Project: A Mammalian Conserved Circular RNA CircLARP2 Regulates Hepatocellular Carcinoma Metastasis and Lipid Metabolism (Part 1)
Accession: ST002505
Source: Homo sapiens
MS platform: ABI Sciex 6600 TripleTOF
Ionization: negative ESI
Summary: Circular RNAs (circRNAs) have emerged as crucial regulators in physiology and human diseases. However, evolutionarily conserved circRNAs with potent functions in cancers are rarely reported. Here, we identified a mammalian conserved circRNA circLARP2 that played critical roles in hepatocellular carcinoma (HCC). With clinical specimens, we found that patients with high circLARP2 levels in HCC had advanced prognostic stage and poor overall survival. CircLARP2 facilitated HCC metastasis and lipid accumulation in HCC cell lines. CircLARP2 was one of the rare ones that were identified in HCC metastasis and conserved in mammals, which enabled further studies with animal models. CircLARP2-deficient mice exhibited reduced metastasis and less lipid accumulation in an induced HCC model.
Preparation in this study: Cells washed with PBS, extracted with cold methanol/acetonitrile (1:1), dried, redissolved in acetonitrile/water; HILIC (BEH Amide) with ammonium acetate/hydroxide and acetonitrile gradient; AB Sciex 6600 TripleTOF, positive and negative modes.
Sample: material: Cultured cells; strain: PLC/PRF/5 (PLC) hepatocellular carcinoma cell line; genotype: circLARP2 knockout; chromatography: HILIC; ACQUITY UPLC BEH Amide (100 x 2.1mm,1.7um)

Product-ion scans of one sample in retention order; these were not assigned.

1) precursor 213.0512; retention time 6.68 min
- DOMINANT [above 70% of base peak]: 78.9583

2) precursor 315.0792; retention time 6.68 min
- MAJOR [30-70%]: 102.0559 128.0367 168.0265
- DOMINANT [above 70% of base peak]: 146.0471

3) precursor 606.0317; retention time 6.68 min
- TRACE [below 10%]: 100.0389 146.0386 170.0855 174.0427 178.0698 195.0486 214.0733 385.1558 385.1861 409.0092 415.9839
- MINOR [10-30%]: 196.0724 214.0856 387.0332 431.0082 435.1693 561.2374
- DOMINANT [above 70% of base peak]: 415.0329

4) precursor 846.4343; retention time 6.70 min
- TRACE [below 10%]: 180.9767 346.0694 387.0334 408.0238 529.9427 717.3792 784.3627 785.1342 785.1775 802.3824 802.4341 802.4700 828.2159 828.3898 828.4302
- MINOR [10-30%]: 346.0537 437.0798
- DOMINANT [above 70% of base peak]: 784.1345

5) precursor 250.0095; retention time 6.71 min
- TRACE [below 10%]: 42.0010 100.0362 185.9862
- MINOR [10-30%]: 85.0290 88.0405 101.0281 119.9856 129.0213 154.0240 160.0013 187.9999 213.9954
- DOMINANT [above 70% of base peak]: 188.9876

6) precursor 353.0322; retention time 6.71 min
- MINOR [10-30%]: 59.0131 103.0592 115.0520 129.0165 147.0252 147.0440 168.0175 202.0017 251.9847 265.9899 316.9918 335.0056
- MAJOR [30-70%]: 102.0532 128.0320
- DOMINANT [above 70% of base peak]: 146.0438

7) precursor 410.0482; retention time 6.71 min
- TRACE [below 10%]: 99.0535 99.0619 113.0248 113.0353 124.0380 146.0421 202.0836 241.0885
- MINOR [10-30%]: 168.0230 196.0686 285.1253
- MAJOR [30-70%]: 185.0599
- DOMINANT [above 70% of base peak]: 88.0431 241.0100

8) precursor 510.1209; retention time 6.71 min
- TRACE [below 10%]: 78.9521 100.0432 104.0315 160.0617 211.0048 214.0735 244.0978 465.1664
- MINOR [10-30%]: 243.0255 346.0539 466.1822
- DOMINANT [above 70% of base peak]: 510.1188

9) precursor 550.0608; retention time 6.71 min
- TRACE [below 10%]: 168.0266 243.0255 311.1400 346.0408 346.0591 359.0125 359.9956 360.0409 381.0252 381.1185 403.0072 448.0109 532.2518
- MINOR [10-30%]: 490.0129 510.1220
- MAJOR [30-70%]: 550.0593
- DOMINANT [above 70% of base peak]: 359.0418

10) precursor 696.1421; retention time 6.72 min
- TRACE [below 10%]: 78.9558 96.9724 272.9511 328.0416 335.0519 346.0356 346.0539 346.0643 359.0418 367.0899 407.9956 408.0155 429.0446 540.0245 550.0593 665.0997
- MINOR [10-30%]: 664.1180
- DOMINANT [above 70% of base peak]: 696.1361

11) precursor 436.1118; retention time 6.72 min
- MAJOR [30-70%]: 87.0072 119.0439 132.0280 147.0321 215.0841
- DOMINANT [above 70% of base peak]: 136.0493 150.0667 195.0939 196.0765 288.0917

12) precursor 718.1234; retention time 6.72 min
- TRACE [below 10%]: 146.0489 337.0637 359.0365 359.0498 405.2585 448.0020 476.0239 497.2244 545.9542 550.0560 559.0496 562.0371 643.0642 686.0518 686.1107 687.0900 715.8373
- DOMINANT [above 70% of base peak]: 718.1174

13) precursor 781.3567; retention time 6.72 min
- MINOR [10-30%]: 185.0504 337.0456 339.1720 383.1099 435.0612 596.0245 633.9640
- MAJOR [30-70%]: 339.1565 718.0911
- DOMINANT [above 70% of base peak]: 560.2596 718.1287 718.1664

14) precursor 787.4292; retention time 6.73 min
- TRACE [below 10%]: 78.9571 346.0539 405.0322 437.0859 439.1123 484.2600 781.3830 781.4144 782.3613
- MINOR [10-30%]: 757.4020
- DOMINANT [above 70% of base peak]: 787.4199

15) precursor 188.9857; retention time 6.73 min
- DOMINANT [above 70% of base peak]: 76.9683 144.9912

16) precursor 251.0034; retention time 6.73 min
- TRACE [below 10%]: 43.0003 76.9695 85.0290 101.0281 120.9726 138.9790 138.9890 144.9963 160.9643 189.9799 189.9973
- MINOR [10-30%]: 129.0213 155.0178
- DOMINANT [above 70% of base peak]: 188.9857

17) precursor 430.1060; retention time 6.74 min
- MINOR [10-30%]: 114.0219 114.0579 115.0023 115.0595 127.0592 145.0538 146.0455 146.0557 154.0658 173.0562 231.0501 235.0355 253.0408 354.2123
- MAJOR [30-70%]: 115.0505 145.0639 428.2097
- DOMINANT [above 70% of base peak]: 261.0742

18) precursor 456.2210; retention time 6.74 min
- MINOR [10-30%]: 73.0404 114.0549 132.0280 195.0861 261.0629 311.1499 354.2123 359.0338 412.2041 414.2007 426.1942 426.2144
- MAJOR [30-70%]: 115.0490 145.0623 299.1355 382.2083
- DOMINANT [above 70% of base peak]: 269.1180 456.2151

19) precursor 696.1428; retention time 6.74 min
- TRACE [below 10%]: 78.9621 247.1036 269.1180 328.0569 346.0539 367.0845 382.2055 397.0100 407.9814 429.0533 456.2151 540.0408 540.0800 665.0923 665.1250
- MINOR [10-30%]: 664.1107
- DOMINANT [above 70% of base peak]: 696.1435

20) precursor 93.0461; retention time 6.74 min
- DOMINANT [above 70% of base peak]: 66.0368

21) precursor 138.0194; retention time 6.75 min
- MAJOR [30-70%]: 71.0108 88.0365 92.0240 108.0203 138.0215
- DOMINANT [above 70% of base peak]: 45.9956

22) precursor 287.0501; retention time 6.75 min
- MINOR [10-30%]: 71.0155 85.0316 101.0252 103.0378 115.0068 168.0266
- MAJOR [30-70%]: 88.0405
- DOMINANT [above 70% of base peak]: 132.0296

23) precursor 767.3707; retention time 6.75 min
- TRACE [below 10%]: 98.0213 115.0445 145.0639 167.0808 180.1177 242.1500 283.1358 313.1434 354.1991 398.2036 398.2204 428.2097 442.2301 454.2365 472.2239 737.3427 749.3529
- DOMINANT [above 70% of base peak]: 767.3613

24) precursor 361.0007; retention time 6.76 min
- MAJOR [30-70%]: 59.0109 124.0300 151.0908 154.0169 211.1128 214.0116 361.0011
- DOMINANT [above 70% of base peak]: 154.0674 168.0301

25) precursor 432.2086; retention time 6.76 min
- MINOR [10-30%]: 115.0474 116.0352 142.0553 155.0457 179.0518 184.1071 215.1499 253.0562 285.1559 314.1733 370.1624 384.1801 388.1896 432.2050
- MAJOR [30-70%]: 388.1757
- DOMINANT [above 70% of base peak]: 358.1660

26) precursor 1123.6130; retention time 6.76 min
- TRACE [below 10%]: 437.0062 673.2265
- MINOR [10-30%]: 686.0953
- DOMINANT [above 70% of base peak]: 1123.6060

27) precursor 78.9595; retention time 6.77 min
- MINOR [10-30%]: 62.9607
- DOMINANT [above 70% of base peak]: 78.9607

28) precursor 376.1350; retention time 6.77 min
- MAJOR [30-70%]: 59.0130 116.0337 128.0319 152.9932 154.0605 168.0228 185.0540 214.0507
- DOMINANT [above 70% of base peak]: 78.9620 171.0048 256.0581

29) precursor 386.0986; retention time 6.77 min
- MAJOR [30-70%]: 88.0377 116.0185 128.0367 150.0167 154.0622 181.0560 256.0603 294.0751
- DOMINANT [above 70% of base peak]: 59.0141 78.9620 386.0994

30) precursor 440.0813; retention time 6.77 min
- MAJOR [30-70%]: 116.0700 129.0196 132.0295 134.0489 186.0723 359.0335 397.0685 410.1808
- DOMINANT [above 70% of base peak]: 264.0544

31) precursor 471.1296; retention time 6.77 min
- MAJOR [30-70%]: 115.0549 128.0446 132.0230 145.0638 186.0742 197.0574 242.1476 351.1115 398.2004
- DOMINANT [above 70% of base peak]: 428.2035

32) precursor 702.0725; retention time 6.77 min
- MINOR [10-30%]: 335.0542 335.0747 346.0536 407.9981 582.3168 587.3016 664.0486 686.3714 687.1041
- DOMINANT [above 70% of base peak]: 664.1028 686.1100

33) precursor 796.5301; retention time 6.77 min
- TRACE [below 10%]: 702.0948 737.0292
- MINOR [10-30%]: 664.0956 686.0916 752.4865
- MAJOR [30-70%]: 702.0613
- DOMINANT [above 70% of base peak]: 796.5339

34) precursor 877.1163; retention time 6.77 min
- TRACE [below 10%]: 655.0703 796.5537
- MINOR [10-30%]: 796.5021 796.5220
- DOMINANT [above 70% of base peak]: 877.1066

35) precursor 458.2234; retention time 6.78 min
- TRACE [below 10%]: 59.0131 100.0404 114.0549 127.0513 132.0312 154.0641 171.0913
- MINOR [10-30%]: 115.0520 223.0786 239.1550 258.1266 283.1382 313.1508 354.2256 361.0041 428.2039
- MAJOR [30-70%]: 145.0656
- DOMINANT [above 70% of base peak]: 458.2222

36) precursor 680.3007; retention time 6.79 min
- TRACE [below 10%]: 397.0240 408.0041 414.1892 556.0039 636.2693 665.1395
- MINOR [10-30%]: 665.1178
- MAJOR [30-70%]: 680.2930
- DOMINANT [above 70% of base peak]: 664.1035

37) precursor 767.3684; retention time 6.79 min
- TRACE [below 10%]: 313.1558 346.0486 407.9928 458.9865 555.9973 573.0098 573.0334 599.2845 636.2587 665.0924 672.0901 680.3113 708.0839 737.3619 749.3376 764.9460
- MINOR [10-30%]: 664.1107
- DOMINANT [above 70% of base peak]: 767.3769

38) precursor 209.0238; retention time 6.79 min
- MAJOR [30-70%]: 40.0188 58.0295 84.0471 99.0563 145.0640
- DOMINANT [above 70% of base peak]: 63.9615 74.0248 101.0719

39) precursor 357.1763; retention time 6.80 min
- MAJOR [30-70%]: 59.0131 78.9596 96.9682 132.0199 134.0442 154.0589 188.9394 212.1023 238.1283 251.1378 252.1051 269.1756 313.1459
- DOMINANT [above 70% of base peak]: 74.0248

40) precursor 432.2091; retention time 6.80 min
- MINOR [10-30%]: 154.0589 171.0013 202.1295 212.0860 215.1480 256.0561 259.1435 312.1148 316.1443 358.1504 370.1681 388.1761
- DOMINANT [above 70% of base peak]: 358.1664

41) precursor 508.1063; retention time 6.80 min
- TRACE [below 10%]: 134.0442 150.9735 211.0028 241.0035 331.0081 358.1850 367.0522
- MINOR [10-30%]: 78.9571 154.0711 272.1717 347.0583 358.1743 388.0571 448.0734
- MAJOR [30-70%]: 96.9696 448.0883
- DOMINANT [above 70% of base peak]: 346.0670 508.1024

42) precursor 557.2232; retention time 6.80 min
- MINOR [10-30%]: 132.0264 323.1230 346.0356 346.0513 398.1616 469.2028 508.0961 508.1151 513.1764 513.1987 514.1636 539.1954 539.2411
- MAJOR [30-70%]: 323.1482 397.1780
- DOMINANT [above 70% of base peak]: 557.2172

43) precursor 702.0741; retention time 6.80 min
- MAJOR [30-70%]: 436.1786 572.1827 582.3038 655.0565 658.3477 673.2016 673.3365 686.1033 687.0864
- DOMINANT [above 70% of base peak]: 290.0866 673.2235

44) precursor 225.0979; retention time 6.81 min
- MINOR [10-30%]: 59.0109 81.0521 93.0417 96.9696
- MAJOR [30-70%]: 58.0306 81.0458 137.0393 154.0570 154.0710
- DOMINANT [above 70% of base peak]: 78.9595 110.0774

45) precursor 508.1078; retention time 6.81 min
- MINOR [10-30%]: 96.0075 100.0319 114.0173 134.0554 150.9838 150.9941 180.9861 182.0538 200.0710 347.0424 347.0581 367.0546 418.0728
- MAJOR [30-70%]: 78.9595 96.9682 388.0678 448.0909
- DOMINANT [above 70% of base peak]: 346.0536

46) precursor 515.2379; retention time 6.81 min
- MINOR [10-30%]: 59.0130 96.9626 100.0389 101.0266 119.0316 160.0527 294.1499 346.0484 346.0641 395.1221 448.0731 508.0925
- DOMINANT [above 70% of base peak]: 515.2344

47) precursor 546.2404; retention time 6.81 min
- MAJOR [30-70%]: 59.0174 71.0107 160.0687 210.0790 346.0458 515.2311
- DOMINANT [above 70% of base peak]: 100.0389 119.0377 160.0581 281.1600 325.1465 515.2056

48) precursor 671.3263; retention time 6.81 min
- TRACE [below 10%]: 119.0331 252.1652 325.1440 325.1592 328.0490 406.2346 450.2469 546.2263 546.2427 627.3367 627.3824 653.3704
- MINOR [10-30%]: 406.2516 450.2231
- DOMINANT [above 70% of base peak]: 671.3357

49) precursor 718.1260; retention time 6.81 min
- TRACE [below 10%]: 346.0458 346.0614 407.9953 429.0385 469.0411 490.0032 526.4709 664.0921 664.1066 686.0844 696.3246 696.3506 696.3840 696.4174 697.0850 697.1369
- MAJOR [30-70%]: 696.1318
- DOMINANT [above 70% of base peak]: 718.1206

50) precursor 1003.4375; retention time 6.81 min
- MINOR [10-30%]: 664.1066 686.1101 696.0985 696.3618 697.1072 697.1443 719.0849 959.4181
- MAJOR [30-70%]: 718.0867 718.1508 719.1263
- DOMINANT [above 70% of base peak]: 696.1393 718.1244

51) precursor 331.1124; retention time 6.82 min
- TRACE [below 10%]: 57.9781 93.0499 96.9654 101.0223 134.0489 136.0509 137.0426 146.0471 153.0036 176.0468 202.1214
- MINOR [10-30%]: 96.9723 145.0977 152.9932 215.1478
- DOMINANT [above 70% of base peak]: 78.9633 154.0605 171.0067

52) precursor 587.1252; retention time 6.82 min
- MINOR [10-30%]: 154.0151 179.0386 202.0754 261.0514 271.1154 315.1280 344.0308 350.0250 354.2121 476.0848 490.2241
- MAJOR [30-70%]: 150.0477 172.1091 299.0915 370.1786
- DOMINANT [above 70% of base peak]: 587.1315

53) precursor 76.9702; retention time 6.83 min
- MAJOR [30-70%]: 76.9695
- DOMINANT [above 70% of base peak]: 59.9711

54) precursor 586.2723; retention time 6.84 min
- MAJOR [30-70%]: 114.0129 119.0377 145.0910 158.1263 211.1089 211.1171 215.1500 257.1567 313.1458 321.1910 331.1512 365.1540 542.2470 568.0692
- DOMINANT [above 70% of base peak]: 202.1215 301.1462 365.1835

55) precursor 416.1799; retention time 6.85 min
- MINOR [10-30%]: 78.9571 96.9682 116.0337 127.0481 145.0622 154.0640 158.1192 167.0499 173.0950 202.1155 215.1459 398.1783
- MAJOR [30-70%]: 158.1334 184.0786 215.1583 301.1462 398.1586
- DOMINANT [above 70% of base peak]: 145.0995

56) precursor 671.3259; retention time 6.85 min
- TRACE [below 10%]: 220.0770 252.1698 346.0433 346.0590 408.0125 453.0333 491.9432
- MINOR [10-30%]: 119.0347 406.2462 450.2412 664.1069
- DOMINANT [above 70% of base peak]: 671.3179

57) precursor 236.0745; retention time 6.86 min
- MAJOR [30-70%]: 59.0152 61.9845 74.0260 93.0459 119.9825 154.0588
- DOMINANT [above 70% of base peak]: 110.0760

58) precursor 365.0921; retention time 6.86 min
- MINOR [10-30%]: 74.0236 101.0238 103.0492 118.0433 129.0276 154.0553 160.0724 163.9750 165.9910 182.0312 203.0875 271.0114
- MAJOR [30-70%]: 143.0469 160.0564
- DOMINANT [above 70% of base peak]: 182.0425

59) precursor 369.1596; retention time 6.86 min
- MAJOR [30-70%]: 153.0715 154.0588 182.0425 264.1414 275.0514 351.1381
- DOMINANT [above 70% of base peak]: 134.0506 339.1409

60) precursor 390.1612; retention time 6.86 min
- MAJOR [30-70%]: 74.0224 78.9533 96.9682 126.0223 145.0622 330.1445
- DOMINANT [above 70% of base peak]: 127.0529

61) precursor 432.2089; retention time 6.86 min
- MINOR [10-30%]: 59.0120 78.9571 96.0089 99.0255 104.0329 115.0565 131.0466 145.0639 154.0606 182.0501 242.0625 299.1136 330.1394
- MAJOR [30-70%]: 115.0505 239.0637 388.1815
- DOMINANT [above 70% of base peak]: 358.1609

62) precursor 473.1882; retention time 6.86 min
- TRACE [below 10%]: 110.0657 163.0945 179.0556 214.0508 214.0755 239.0637 373.0582 384.9437 413.0118
- MINOR [10-30%]: 154.0641 429.2483 443.2648
- DOMINANT [above 70% of base peak]: 225.0978

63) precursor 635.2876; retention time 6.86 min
- TRACE [below 10%]: 154.0571 244.0890 328.0339 329.0425 332.1646 346.0381 347.0583 429.2250 443.1790 605.2570
- MINOR [10-30%]: 211.0027 225.0936 373.0555 500.0074 591.2520
- DOMINANT [above 70% of base peak]: 635.2913

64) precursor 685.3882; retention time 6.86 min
- TRACE [below 10%]: 135.0498 374.0549 383.2226 385.2139 392.2201 415.2307 437.0094 596.3401 635.0682 635.2559 635.2983 655.3405 656.3552 667.3517 667.3881 683.2023
- MINOR [10-30%]: 655.3872
- DOMINANT [above 70% of base peak]: 685.3893

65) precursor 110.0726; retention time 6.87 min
- DOMINANT [above 70% of base peak]: 76.9731

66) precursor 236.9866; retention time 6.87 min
- MINOR [10-30%]: 66.0321 81.0445 108.0537 120.9694
- MAJOR [30-70%]: 102.9635
- DOMINANT [above 70% of base peak]: 43.0003 93.0430

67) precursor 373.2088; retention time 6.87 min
- MINOR [10-30%]: 59.0130 96.9709 98.0198 133.0178 168.0209 214.1842 240.1052 268.2056 276.1707 294.1762 297.0293 329.1109
- MAJOR [30-70%]: 78.9582 145.0993 166.0849 171.0047
- DOMINANT [above 70% of base peak]: 182.0366 338.1760

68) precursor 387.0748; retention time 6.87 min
- MINOR [10-30%]: 145.1010 182.0594 201.0957 239.0612 269.1291 355.1831
- MAJOR [30-70%]: 387.0717
- DOMINANT [above 70% of base peak]: 182.0423

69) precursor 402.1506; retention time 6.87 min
- MINOR [10-30%]: 88.0456 96.9667 127.0511 134.0472 154.0081 163.0961 171.0396 182.0404 342.1384
- MAJOR [30-70%]: 110.0700 154.0569 162.0820 206.0698
- DOMINANT [above 70% of base peak]: 225.0975

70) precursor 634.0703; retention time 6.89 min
- TRACE [below 10%]: 74.0223 74.0283 78.9620 113.0351 134.0472 154.0098 158.9258 171.0415 179.0441 210.9923 233.0018 287.0024 305.0108 346.0638 366.9575
- MINOR [10-30%]: 328.0360 499.0238
- DOMINANT [above 70% of base peak]: 634.0621

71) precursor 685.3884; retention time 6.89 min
- MINOR [10-30%]: 383.2249 385.2272 450.2318 544.0934 596.3085 596.3325 634.0621 656.3796 667.4091 671.3608 683.2271
- MAJOR [30-70%]: 406.2429 655.3361 667.3763 671.3243
- DOMINANT [above 70% of base peak]: 655.3685

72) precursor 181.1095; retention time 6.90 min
- DOMINANT [above 70% of base peak]: 78.9608

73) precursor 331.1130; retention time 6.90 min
- TRACE [below 10%]: 145.1011 152.9915 158.1298 172.0759 215.1500 215.1644
- MINOR [10-30%]: 93.0445 96.9696 137.0344 176.0412
- MAJOR [30-70%]: 171.0049
- DOMINANT [above 70% of base peak]: 78.9583 154.0640

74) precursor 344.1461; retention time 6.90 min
- MINOR [10-30%]: 96.9668 110.0657 146.0454 168.0211 169.0554 171.0067 171.0747
- MAJOR [30-70%]: 93.0431 128.0335
- DOMINANT [above 70% of base peak]: 78.9595 154.0553 154.0658
